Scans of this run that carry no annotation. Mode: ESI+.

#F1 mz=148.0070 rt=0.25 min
strong (>30%): 84.0476
medium (5-30%): 84.0851 85.0514 85.0876 102.0589 130.0531

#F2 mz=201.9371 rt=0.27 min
strong (>30%): 85.0322
medium (5-30%): 106.0341 114.0185 138.0485 138.9667 142.9940 144.1051 154.0124 164.0020 167.0104 174.9952 179.9955 182.0044 183.0486 184.0199 186.0083
weak (<5%): 166.0020 174.0261

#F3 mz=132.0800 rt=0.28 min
strong (>30%): 90.0581 132.0798
medium (5-30%): 87.0590 87.0822 114.0691
weak (<5%): 115.0550

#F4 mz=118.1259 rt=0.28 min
strong (>30%): 100.1163 118.1261
weak (<5%): 76.0767 86.9957 88.0802 90.0923 96.9906 102.1138 105.0015

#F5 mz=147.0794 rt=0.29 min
strong (>30%): 84.0475
medium (5-30%): 84.0847 102.0580 130.0527
weak (<5%): 85.0309 85.0516 105.0068 130.0866 137.0428 147.0803

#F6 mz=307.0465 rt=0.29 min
strong (>30%): 162.9990 181.9841 181.9964 183.0438 184.0125 185.0173 192.9875 199.9943 214.9646 240.9742 242.9621 291.0202
medium (5-30%): 182.0537 186.0109 195.0441 200.9976 202.0158 203.0265 210.0522 251.0207 279.0111 300.9946

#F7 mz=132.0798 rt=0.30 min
strong (>30%): 90.0582 132.0798
medium (5-30%): 87.0589 87.0821
weak (<5%): 91.0619 102.0953 105.0074 114.0681 115.0551

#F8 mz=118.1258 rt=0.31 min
strong (>30%): 100.1159 118.1256
weak (<5%): 75.1014 90.0957 99.9853 102.0908 105.0071 106.0128 112.9841

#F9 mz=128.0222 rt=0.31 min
strong (>30%): 86.9961 105.0066 123.0177
medium (5-30%): 82.0183 84.0472 100.0289 106.0080 107.0053 118.0388 128.0229
weak (<5%): 88.0004 88.9915 96.9928 101.0255 102.9775 111.0022 112.0993 116.9754 119.0379 124.0185 124.9964 125.0104

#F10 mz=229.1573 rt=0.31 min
strong (>30%): 142.0895 229.1571
medium (5-30%): 96.0841 98.0637 114.0598 124.0818 184.0155 186.0149
weak (<5%): 111.0661 112.0584 143.0948 156.9802 166.0051 168.0050 169.0023 170.0849 174.9880 182.0025 185.0159 199.9956 211.0902 214.0086

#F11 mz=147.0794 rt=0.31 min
strong (>30%): 84.0477
medium (5-30%): 84.0835 86.9960 130.0518
weak (<5%): 84.9646 85.0875 87.0481 100.0259 102.0579 105.0070 123.0154 137.0429

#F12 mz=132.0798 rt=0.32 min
strong (>30%): 90.0583 132.0797
medium (5-30%): 87.0590 87.0821
weak (<5%): 86.0735 86.1002 86.9953 105.0081 114.0699 115.0550

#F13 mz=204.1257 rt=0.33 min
strong (>30%): 85.0318
medium (5-30%): 84.0841 156.9767 174.9883 184.0113 199.9933 204.1254
weak (<5%): 103.0393 123.0169 144.1040 145.0512 157.0328 175.9890 185.0174

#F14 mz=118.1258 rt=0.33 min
strong (>30%): 100.1141 118.1269
medium (5-30%): 75.9808 86.9947 90.0960 96.9925 99.9828 101.0627 105.0054
weak (<5%): 91.0967

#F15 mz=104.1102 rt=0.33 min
strong (>30%): 104.1097
medium (5-30%): 82.0198 88.0795 96.8547 98.9869 100.0236

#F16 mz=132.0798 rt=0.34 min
strong (>30%): 90.0583 132.0799
medium (5-30%): 87.0585 114.0691
weak (<5%): 86.0996 87.0824 91.0606 115.0530

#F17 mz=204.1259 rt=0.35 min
strong (>30%): 85.0322 204.1255
medium (5-30%): 86.0347 105.0067 110.9820 121.0319 138.9652 156.9780 174.9905 181.9797 181.9988
weak (<5%): 74.9857 78.9312 79.0579 84.0498 84.0836 88.0033 128.9522 139.0040 158.9816 160.9660 182.9951

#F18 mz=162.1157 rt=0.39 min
strong (>30%): 85.0318 102.0957 162.1141
medium (5-30%): 92.0167 103.0410 105.0296 107.0042 115.0262 116.9722 117.9801 128.9828 132.0067 150.0177 151.0294 154.9583

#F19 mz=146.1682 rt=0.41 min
strong (>30%): 84.0472 84.0849 112.1154
medium (5-30%): 75.0968 83.0626 84.1100 85.9631 87.0481 91.0585 103.9766 106.0130 116.9555 117.0739 123.0190 129.1426 130.0535 130.1447 146.1720

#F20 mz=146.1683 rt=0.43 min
strong (>30%): 84.0467 84.0839 112.1164
medium (5-30%): 81.0752 86.9954 90.9473 95.0115 96.9654 105.0079 105.9348 113.0628 119.9207 128.9540 137.0404

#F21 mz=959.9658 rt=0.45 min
strong (>30%): 959.9726
medium (5-30%): 137.0504 175.0074 198.9764 265.9578 330.8812 424.9933 452.9141 452.9640 480.6885 496.8303 515.2330 558.8035 599.9714 602.9384 608.8664 714.2346 790.0031 799.9905 827.5578 846.6172 957.9940

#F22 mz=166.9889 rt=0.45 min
strong (>30%): 84.9641
medium (5-30%): 88.9938 91.9603 93.0718 107.0064 120.0840 120.9847 121.0403 122.0614 125.0068 125.9647 131.9513 138.9945 150.0588
weak (<5%): 85.1129 102.9723

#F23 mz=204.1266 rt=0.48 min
strong (>30%): 85.0323 204.1249
medium (5-30%): 97.0090 103.0450 106.0483 112.9956 116.0620 117.0748 121.0359 129.0825 134.9603 136.9562 147.0829 183.9834 195.0500
weak (<5%): 84.0470 95.0895 147.0638 149.0299 163.0311 185.9260 190.9648

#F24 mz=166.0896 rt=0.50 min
strong (>30%): 84.9638 120.0834
medium (5-30%): 77.0417 78.0481 93.0726 95.0506 102.9748 103.0570 118.9460 119.9279 138.9974

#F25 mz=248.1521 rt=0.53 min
strong (>30%): 85.0312
medium (5-30%): 74.9582 77.0398 84.0826 85.0083 90.9497 97.9958 124.0894 128.9660 134.9977 149.0133 153.0642 156.9986 158.0175 161.0598 174.9948 189.0757 192.9973

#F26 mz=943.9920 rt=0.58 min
strong (>30%): 943.9946
medium (5-30%): 159.0330 174.0470 261.9996 291.0821 309.9608 390.8617 426.7927 495.9087 502.5757 536.3317 565.9704 569.9509 596.9078 648.7838 685.9830 698.6887 721.9241 880.4265 893.7669 900.7731 929.8843

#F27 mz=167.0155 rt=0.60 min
strong (>30%): 84.9633 103.0578 120.0841
medium (5-30%): 79.0580 91.0578 93.0771 99.0070 102.9746 103.1061 109.0796 120.9830 124.0910 138.9982 140.0703 151.0781
weak (<5%): 95.0553

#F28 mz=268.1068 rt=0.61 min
strong (>30%): 136.0647 137.0495
medium (5-30%): 119.0370
weak (<5%): 94.0443 138.0509 268.1073

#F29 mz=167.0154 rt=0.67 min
strong (>30%): 84.9634 120.0852
medium (5-30%): 88.9560 93.0724 95.0540 102.9754 103.0572 106.0711 108.9612 121.0856 138.9945 167.0182
weak (<5%): 91.0551 104.0621 107.0026 125.0004 149.0520

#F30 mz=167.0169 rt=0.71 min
strong (>30%): 84.9629 103.0569 120.0834
medium (5-30%): 95.0524 95.0914 97.0687 99.0075 99.0479 102.9725 104.0604 105.0484 121.0881 124.0427 124.0981 138.9846 163.0399
weak (<5%): 125.0924 125.9892 126.0887 134.0118 149.0174

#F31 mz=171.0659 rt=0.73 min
strong (>30%): 84.9637
medium (5-30%): 87.9566 97.0691 102.9832 109.9583 112.0318 120.9872 126.9337 146.9749 152.9520
weak (<5%): 88.9517

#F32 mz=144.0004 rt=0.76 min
strong (>30%): 84.9632
medium (5-30%): 80.0497 81.0577 102.9769 110.9743 116.9777 120.9504 128.9556

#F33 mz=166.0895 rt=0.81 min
strong (>30%): 84.9636 120.0844
medium (5-30%): 79.0570 102.9761 103.0592 105.0473 120.9827
weak (<5%): 90.9499 91.0559 93.0466 95.0512 97.0262 98.9797 103.0351 106.9567 107.0474 121.0662 124.0870 131.0547 137.0521

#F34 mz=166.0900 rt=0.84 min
strong (>30%): 84.9630 103.0576 120.0833
medium (5-30%): 79.0574 102.9726 104.0630 105.0462 120.9809 121.0887
weak (<5%): 77.0373 91.0545 95.0491 103.0175 103.9774 107.0498 118.0678 119.0810 131.0511 136.9558 138.9950 162.0087 164.0343

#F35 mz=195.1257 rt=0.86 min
strong (>30%): 84.9625 107.0520 135.0471
medium (5-30%): 74.9775 79.0582 81.0397 84.0833 88.9543 102.9731 108.0564 120.0472 120.9822 124.9766 136.0512 148.1148 152.9559 159.0446 162.0117 167.0114 172.9525 188.9770 190.9671

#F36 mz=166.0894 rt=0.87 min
strong (>30%): 84.9631 103.0562 120.0835
medium (5-30%): 79.0587 93.0411 102.9723 107.0544 121.0870
weak (<5%): 85.9892 88.9558 91.0585 103.0023 104.0605 105.0406 117.0726 120.9765 131.0517 166.0900

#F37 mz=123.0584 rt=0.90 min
strong (>30%): 80.0526 123.0580
medium (5-30%): 96.0496
weak (<5%): 78.0378

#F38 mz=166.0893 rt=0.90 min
strong (>30%): 84.9618 103.0577 120.0836
medium (5-30%): 79.0623 93.0740 95.0496 102.9733 121.0906 141.0400
weak (<5%): 104.0612 107.0527 120.0586 120.9823 123.0421 125.9876 138.0415

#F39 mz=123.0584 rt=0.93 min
strong (>30%): 80.0536 96.0482 123.0587
medium (5-30%): 78.0380 95.0565
weak (<5%): 78.1007

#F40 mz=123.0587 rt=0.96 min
strong (>30%): 80.0530 123.0581
medium (5-30%): 78.0362 96.0477 98.9952

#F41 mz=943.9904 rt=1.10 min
strong (>30%): 943.9909
medium (5-30%): 104.1119 155.0682 453.8522 486.2693 502.3156 502.4040 636.7955 763.6288 806.1838 807.3325 844.8021 869.6890 896.7214
weak (<5%): 444.8909 501.9973 524.8273 620.7901 631.1973 657.9417 898.6271 931.7709

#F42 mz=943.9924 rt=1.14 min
strong (>30%): 944.0026
medium (5-30%): 317.9400 459.0266 478.8936 574.0837 655.9259 658.9310 684.7574 693.0107 719.8625 770.8756 817.5031 923.6434

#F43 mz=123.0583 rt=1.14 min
strong (>30%): 80.0535 123.0583
medium (5-30%): 78.0373 96.0484
weak (<5%): 100.0321

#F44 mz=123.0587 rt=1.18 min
strong (>30%): 80.0539 123.0572
medium (5-30%): 81.0592 95.0507 96.0480 106.0349 121.0499
weak (<5%): 78.9867 97.0499

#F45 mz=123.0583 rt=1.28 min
strong (>30%): 80.0538 123.0587
medium (5-30%): 78.0388 79.0403
weak (<5%): 81.0614 96.0419

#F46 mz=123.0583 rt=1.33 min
strong (>30%): 80.0527 123.0582
medium (5-30%): 78.0354 96.0491
weak (<5%): 99.0107 105.0063 105.0510 106.0286

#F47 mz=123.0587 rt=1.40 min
strong (>30%): 80.0525 123.0591
medium (5-30%): 96.0471
weak (<5%): 84.9619 97.0509

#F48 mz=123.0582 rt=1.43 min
strong (>30%): 80.0531 123.0582
medium (5-30%): 78.0362 96.0462
weak (<5%): 81.0723

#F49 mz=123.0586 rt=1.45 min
strong (>30%): 80.0538 123.0583
medium (5-30%): 78.0378 96.0496 106.0361
weak (<5%): 80.0044 119.0683

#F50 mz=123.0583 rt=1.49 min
strong (>30%): 80.0513 123.0584
medium (5-30%): 78.0362 83.0676 96.0483

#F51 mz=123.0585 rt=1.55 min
strong (>30%): 80.0533 123.0579
medium (5-30%): 78.0359 96.0487
weak (<5%): 80.9968 81.0540

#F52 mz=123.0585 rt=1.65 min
strong (>30%): 80.0531 123.0583
medium (5-30%): 77.0389 96.0491
weak (<5%): 78.0373

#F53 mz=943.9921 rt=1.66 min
strong (>30%): 943.9899
medium (5-30%): 304.9856 310.2635 430.5066 435.7305 466.4493 476.8301 490.0842 525.8097 582.8210 611.8240 645.6378 679.9158 789.9795 851.1813

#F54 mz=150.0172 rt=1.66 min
strong (>30%): 84.9630
medium (5-30%): 78.9997 80.9977 99.0069 102.9734 105.0485 108.9611 108.9898 120.9696 122.0224 128.0265 140.0288
weak (<5%): 126.9971

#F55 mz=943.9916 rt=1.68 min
strong (>30%): 943.9936
medium (5-30%): 273.9462 296.8606 329.2075 396.8317 514.9301 516.0060 547.8679 575.1674 597.0454 642.2427 727.8853 757.7209 765.9387 771.5310 787.7599 793.1233 825.8582
weak (<5%): 655.7977 865.6117

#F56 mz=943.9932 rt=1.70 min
strong (>30%): 943.9998
medium (5-30%): 94.0645 275.9407 399.2810 402.7499 422.4977 447.4030 467.8085 530.4326 573.8509 595.9245 598.6478 598.8912 603.8275 611.0140 621.8132 643.3099 681.7169 796.7112 843.5604 926.6782

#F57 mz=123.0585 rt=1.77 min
strong (>30%): 80.0529 123.0584
medium (5-30%): 79.0396 96.0462 105.0497

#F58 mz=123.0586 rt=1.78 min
strong (>30%): 80.0529 123.0582
medium (5-30%): 79.0572 96.0497
weak (<5%): 96.0331

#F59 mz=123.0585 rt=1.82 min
strong (>30%): 80.0522 123.0586
medium (5-30%): 96.0486 106.0289
weak (<5%): 81.0551

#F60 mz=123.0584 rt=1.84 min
strong (>30%): 80.0539 123.0587
medium (5-30%): 78.0394 81.0620 83.0627 96.0478
weak (<5%): 106.0310

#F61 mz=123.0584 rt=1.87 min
strong (>30%): 80.0522 123.0587
medium (5-30%): 96.0490
weak (<5%): 83.0655

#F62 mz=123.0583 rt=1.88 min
strong (>30%): 80.0525 123.0582
medium (5-30%): 78.0406 79.0490 96.0480

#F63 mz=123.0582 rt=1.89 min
strong (>30%): 80.0531 123.0589
medium (5-30%): 78.0379 96.0490 99.0113
weak (<5%): 78.9987 81.0706

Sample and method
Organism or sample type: Mus musculus
Mass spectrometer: maXis
Sample: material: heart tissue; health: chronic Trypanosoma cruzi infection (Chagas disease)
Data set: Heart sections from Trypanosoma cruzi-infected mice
